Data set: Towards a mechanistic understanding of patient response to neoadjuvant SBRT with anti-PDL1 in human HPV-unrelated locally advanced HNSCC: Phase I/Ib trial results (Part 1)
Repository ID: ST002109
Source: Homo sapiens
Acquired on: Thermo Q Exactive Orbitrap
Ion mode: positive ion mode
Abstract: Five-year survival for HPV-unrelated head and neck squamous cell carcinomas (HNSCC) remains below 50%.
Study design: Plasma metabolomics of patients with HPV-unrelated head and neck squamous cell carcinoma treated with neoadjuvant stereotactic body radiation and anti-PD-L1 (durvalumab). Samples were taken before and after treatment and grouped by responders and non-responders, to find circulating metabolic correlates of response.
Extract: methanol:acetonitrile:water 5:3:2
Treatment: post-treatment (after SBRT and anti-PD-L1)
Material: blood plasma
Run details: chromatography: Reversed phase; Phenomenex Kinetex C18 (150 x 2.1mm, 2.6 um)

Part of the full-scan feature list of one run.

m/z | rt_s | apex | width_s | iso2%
663.855 | 38 | 2.6e5 | 2 | -
285.988 | 38 | 2.4e5 | 2 | -
405.968 | 38 | 2.1e5 | 1 | -
541.943 | 38 | 2.1e5 | 1 | -
280.092 | 38 | 1.9e5 | 3 | -
745.905 | 38 | 1.7e5 | 2 | -
376.942 | 38 | 1.2e5 | 2 | -
312.999 | 38 | 1.1e5 | 1 | -
166.047 | 38 | 9.7e4 | 2 | -
305.960 | 38 | 3.3e5 | 2 | -
240.967 | 38 | 2.9e5 | 2 | -
308.954 | 38 | 2.5e5 | 2 | -
241.008 | 38 | 2.0e5 | 1 | -
237.973 | 38 | 1.7e5 | 2 | -
152.022 | 38 | 3.1e5 | 2 | -
116.993 | 38 | 2.8e5 | 1 | -
342.868 | 38 | 2.8e5 | 1 | -
96.922 | 38 | 2.1e5 | 4 | -
284.995 | 38 | 2.0e5 | 5 | -
115.087 | 38 | 1.9e5 | 6 | -
207.014 | 38 | 1.7e5 | 2 | -
265.023 | 38 | 1.7e5 | 3 | -
298.052 | 38 | 1.5e5 | 5 | -
155.043 | 39 | 3.0e5 | 3 | -
320.967 | 39 | 2.9e5 | 1 | -
196.865 | 39 | 2.7e5 | 3 | -
198.862 | 39 | 2.5e5 | 3 | -
133.061 | 39 | 2.3e5 | 4 | -
190.119 | 39 | 1.8e5 | 1 | -
280.995 | 39 | 1.6e5 | 2 | -
141.066 | 39 | 2.9e5 | 2 | -
159.969 | 39 | 2.8e5 | 2 | -
89.507 | 39 | 2.5e5 | 2 | -
99.044 | 39 | 1.9e5 | 2 | -
160.964 | 39 | 1.6e5 | 2 | -
141.959 | 39 | 3.5e5 | 3 | -
143.081 | 39 | 3.1e5 | 1 | -
250.973 | 39 | 3.1e5 | 1 | -
188.128 | 39 | 3.0e5 | 1 | -
155.054 | 39 | 3.0e5 | 1 | -
289.040 | 39 | 3.0e5 | 1 | -
119.084 | 39 | 2.9e5 | 2 | -
88.113 | 39 | 2.6e5 | 2 | -
192.069 | 39 | 2.5e5 | 1 | -
194.022 | 39 | 2.5e5 | 1 | -
142.047 | 39 | 2.4e5 | 2 | -
254.026 | 39 | 2.1e5 | 2 | -
117.068 | 39 | 2.1e5 | 1 | -
170.079 | 39 | 1.9e5 | 2 | -
233.982 | 39 | 1.7e5 | 1 | -
114.972 | 39 | 1.5e5 | 1 | -
144.992 | 39 | 1.5e5 | 2 | -
276.119 | 39 | 1.2e5 | 1 | -
258.109 | 39 | 1.2e5 | 5 | -
163.002 | 39 | 1.1e5 | 2 | -
154.084 | 40 | 3.5e5 | 2 | -
181.009 | 40 | 2.8e5 | 2 | -
459.197 | 40 | 2.5e5 | 1 | -
236.998 | 40 | 2.3e5 | 2 | -
174.014 | 40 | 2.3e5 | 2 | -
80.050 | 40 | 2.1e5 | 2 | -
210.062 | 40 | 1.7e5 | 1 | -
113.035 | 40 | 1.7e5 | 3 | -
329.106 | 40 | 1.5e5 | 2 | -
154.049 | 40 | 1.4e5 | 2 | -
325.013 | 40 | 9.3e4 | 1 | -
178.134 | 40 | 1.8e5 | 2 | -
111.537 | 40 | 1.6e5 | 2 | -
239.013 | 40 | 9.3e4 | 2 | -
115.051 | 40 | 6.6e4 | 6 | -
261.131 | 40 | 2.3e5 | 2 | -
186.018 | 40 | 2.3e5 | 2 | -
210.050 | 40 | 2.0e5 | 1 | -
209.092 | 40 | 1.9e5 | 2 | -
127.979 | 40 | 1.8e5 | 2 | -
97.534 | 40 | 1.4e5 | 2 | -
231.084 | 40 | 1.2e5 | 1 | -
201.073 | 40 | 8.8e4 | 3 | -
232.154 | 41 | 3.4e5 | 2 | -
332.958 | 41 | 3.2e5 | 1 | -
636.758 | 41 | 3.1e5 | 2 | -
154.123 | 41 | 3.1e5 | 2 | -
263.013 | 41 | 3.0e5 | 5 | -
140.903 | 41 | 2.6e5 | 2 | -
172.956 | 41 | 2.5e5 | 8 | -
239.149 | 41 | 2.3e5 | 2 | -
258.865 | 41 | 2.3e5 | 1 | -
380.970 | 41 | 2.0e5 | 1 | -
111.021 | 41 | 1.9e5 | 2 | -
224.885 | 41 | 1.8e5 | 1 | -
158.003 | 41 | 1.7e5 | 3 | -
163.060 | 41 | 1.7e5 | 11 | -
181.026 | 41 | 1.6e5 | 3 | -
171.076 | 41 | 1.6e5 | 6 | -
227.079 | 41 | 1.6e5 | 2 | -
149.060 | 41 | 1.3e5 | 2 | -
610.184 | 41 | 1.2e5 | 5 | -
256.820 | 41 | 1.2e5 | 3 | -
275.110 | 41 | 1.1e5 | 2 | -
174.953 | 41 | 1.1e5 | 2 | -
